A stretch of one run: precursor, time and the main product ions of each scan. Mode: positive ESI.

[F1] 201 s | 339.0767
113.1332, int 2.4; 120.0456, int 7.0; 127.0471, int 7.4; 148.0522, int 7.5; 154.0626, int 7.0; 156.0784, int 10.4;
156.1009, int 7.8; 157.0782, int 2.5; 183.9898, int 5.1; 208.1226, int 3.2; 233.8730, int 4.0; 235.8436, int 3.7;
251.1047, int 3.1; 273.0936, int 6.9; 281.8458, int 4.3; 296.3239, int 5.0; 301.0748, int 2.5; 304.0430, int 4.5;
337.1069, int 3.0; 337.2229, int 3.1; 339.0758, int 100.0

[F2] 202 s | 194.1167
98.9564, int 28.5; 116.9679, int 20.3; 194.1165, int 100.0

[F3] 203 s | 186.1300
121.0659, int 8.1; 127.0935, int 100.0; 145.1018, int 75.6; 163.0913, int 34.4; 163.1117, int 85.0; 163.9418, int 68.8;
181.1200, int 50.0

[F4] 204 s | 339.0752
80.9492, int 25.4; 189.0199, int 23.5; 243.0357, int 21.9; 254.0957, int 14.1; 273.1079, int 16.5; 312.2057, int 13.2;
323.2064, int 12.9; 339.0752, int 100.0

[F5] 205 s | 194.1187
135.0998, int 38.2; 175.0916, int 100.0; 185.2096, int 40.0

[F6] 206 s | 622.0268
158.9035, int 2.4; 227.9869, int 2.4; 247.9379, int 2.8; 259.9820, int 2.2; 268.9910, int 0.9; 269.9265, int 1.8;
286.9335, int 1.8; 288.9231, int 3.3; 291.9384, int 1.8; 300.0052, int 1.1; 307.3295, int 0.9; 309.9563, int 2.8;
310.0818, int 1.6; 311.0840, int 13.1; 313.0782, int 1.6; 329.9577, int 2.6; 332.9362, int 4.6; 333.9596, int 0.9;
334.0723, int 1.2; 349.9581, int 2.1; 355.0444, int 1.5; 365.9739, int 1.9; 373.9645, int 2.2; 385.0341, int 1.2;
393.9727, int 3.2; 395.9597, int 1.7; 413.9801, int 7.4; 456.0003, int 4.9; 457.9918, int 1.0; 465.9035, int 2.1;
478.0012, int 3.3; 540.0018, int 9.1; 541.0021, int 1.4; 558.0172, int 4.6; 587.9962, int 2.4; 622.0310, int 100.0

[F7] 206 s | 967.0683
333.0592, int 72.4; 334.0681, int 19.5; 349.0276, int 17.5; 350.0302, int 12.7; 385.0547, int 13.5; 453.9400, int 11.1;
477.0463, int 11.5; 546.0502, int 9.6; 551.5742, int 13.8; 557.9236, int 10.4; 563.9605, int 7.6; 616.0662, int 12.7;
620.0262, int 5.8; 643.1644, int 20.7; 644.3866, int 4.4; 658.9907, int 10.0; 659.0976, int 44.2; 660.1052, int 18.5;
661.0925, int 14.2; 675.0906, int 5.8; 685.0703, int 8.9; 733.0375, int 10.7; 735.0219, int 11.6; 789.9663, int 16.5;
834.0708, int 4.7; 837.9281, int 7.6; 921.9162, int 4.9; 922.0050, int 100.0; 922.1553, int 5.8; 923.0131, int 20.2;
924.0148, int 10.5

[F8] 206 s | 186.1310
127.0903, int 21.3; 144.0878, int 14.5; 145.1068, int 22.3; 163.1160, int 86.6; 168.1022, int 13.0; 168.8596, int 14.0;
181.1236, int 10.4; 186.1327, int 100.0

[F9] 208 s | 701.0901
278.9027, int 5.0; 303.9970, int 7.6; 333.0616, int 44.1; 343.8783, int 4.2; 354.4098, int 6.0; 355.0441, int 100.0;
374.0900, int 5.1; 391.0247, int 16.4; 393.3016, int 4.8; 408.0609, int 5.5; 418.8954, int 4.7; 444.9579, int 6.3;
514.8719, int 5.9; 666.1071, int 5.0; 683.1224, int 4.3

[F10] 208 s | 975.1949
333.0591, int 24.9; 334.0692, int 16.7; 355.0458, int 100.0; 356.0485, int 16.3; 357.0444, int 6.6; 362.7962, int 5.9;
385.0444, int 7.9; 396.0865, int 8.8; 426.9835, int 7.3; 455.9736, int 4.4; 516.8812, int 6.5; 524.8928, int 5.0;
560.0043, int 4.4; 604.1127, int 5.4; 627.0093, int 5.8; 660.1050, int 5.9; 663.2055, int 6.7; 665.1136, int 42.7;
667.0867, int 6.3; 689.1095, int 8.0; 698.5584, int 4.7; 768.7977, int 6.6; 768.8624, int 5.6; 780.4755, int 4.0;
786.9750, int 10.4; 788.9670, int 6.5; 807.9702, int 6.3; 850.9736, int 5.7; 856.9448, int 6.4; 859.9541, int 4.6;
872.0186, int 9.8; 890.0201, int 5.0

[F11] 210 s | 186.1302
99.0606, int 10.2; 117.9872, int 8.3; 127.0923, int 24.5; 127.9569, int 17.4; 128.9619, int 15.1; 145.1017, int 23.2;
145.9287, int 10.2; 149.1292, int 10.0; 158.1212, int 21.0; 163.1147, int 100.0; 181.1209, int 10.6; 182.9816, int 17.0;
186.1301, int 41.9

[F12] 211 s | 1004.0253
196.0812, int 7.2; 208.0580, int 10.7; 228.1140, int 9.0; 264.0800, int 11.4; 355.0719, int 9.2; 366.7409, int 11.0;
400.7824, int 7.6; 404.0318, int 8.6; 437.8519, int 4.9; 463.9849, int 6.8; 478.8827, int 7.5; 524.8421, int 7.2;
583.9477, int 6.8; 657.9991, int 9.0; 733.8957, int 7.8; 764.5703, int 8.5; 765.1487, int 8.9; 780.6215, int 7.1;
850.5924, int 8.1; 866.7352, int 7.9; 929.8271, int 10.3; 943.8953, int 15.1; 943.9887, int 100.0; 944.1190, int 8.8;
944.9945, int 20.8; 945.1255, int 8.2; 945.9841, int 7.1; 947.9901, int 5.4; 1001.2304, int 12.0

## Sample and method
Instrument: maXis
Preparation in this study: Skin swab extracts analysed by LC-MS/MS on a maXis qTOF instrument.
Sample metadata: run type: pooled QC
Dataset: skin swabs
Repository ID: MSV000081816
